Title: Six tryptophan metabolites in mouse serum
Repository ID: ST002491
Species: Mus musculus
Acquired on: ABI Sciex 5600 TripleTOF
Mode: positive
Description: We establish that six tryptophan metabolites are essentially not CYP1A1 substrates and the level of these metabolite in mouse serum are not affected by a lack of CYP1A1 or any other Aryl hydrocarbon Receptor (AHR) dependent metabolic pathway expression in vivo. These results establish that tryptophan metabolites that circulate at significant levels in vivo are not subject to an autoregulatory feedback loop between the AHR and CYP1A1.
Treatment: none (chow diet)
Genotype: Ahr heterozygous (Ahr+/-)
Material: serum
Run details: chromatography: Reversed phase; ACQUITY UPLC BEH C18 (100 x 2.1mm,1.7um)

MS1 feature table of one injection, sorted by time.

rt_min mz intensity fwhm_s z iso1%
16.15 815.6874 4.4e3 49 1 40
16.15 835.6644 4.2e3 26 1 44
16.15 852.5490 3.6e3 13 1 43
16.15 813.6211 3.2e3 13 - -
16.15 787.6661 3.0e3 57 - -
16.15 826.5341 2.5e3 28 - -
16.19 830.5640 7.5e3 62 1 64
16.19 481.2976 3.3e3 23 - -
16.19 384.3683 2.8e3 13 - -
16.19 785.6148 2.7e3 18 - -
16.19 816.5747 2.6e3 21 1 49
16.23 336.2773 3.2e3 26 - -
16.27 355.2838 1.4e4 10 1 22
16.27 690.5599 2.8e3 44 - -
16.32 280.2353 2.5e4 8 - -
16.36 279.2321 4.8e4 10 - -
16.36 379.2843 7.1e3 10 - -
16.36 335.1521 3.5e3 10 1 21
16.36 401.2660 2.7e3 10 - -
16.40 466.3278 6.7e3 10 - -
16.40 689.5572 6.2e3 39 - -
16.45 398.3400 4.6e3 65 1 20
16.49 510.3903 1.2e4 10 1 27
16.49 468.3434 4.2e3 13 - -
16.58 650.4371 1.4e4 13 1 39
16.58 538.3858 6.5e3 18 1 26
16.58 280.2347 5.3e3 8 - -
16.58 672.4193 4.2e3 10 1 31
16.62 355.2841 1.4e5 10 1 25
16.62 377.2659 5.2e4 10 1 22
16.62 337.2738 3.3e4 10 1 22
16.62 263.2369 2.7e4 10 1 19
16.62 383.2441 1.0e4 10 - -
16.62 561.3815 7.3e3 13 1 29
16.62 245.2266 6.6e3 10 - -
16.62 372.3105 3.4e3 10 - -
16.66 808.5725 5.6e3 57 1 25
16.71 429.3723 2.5e3 80 - -
16.75 367.1883 5.3e3 10 1 21
16.75 405.3001 3.4e3 10 - -
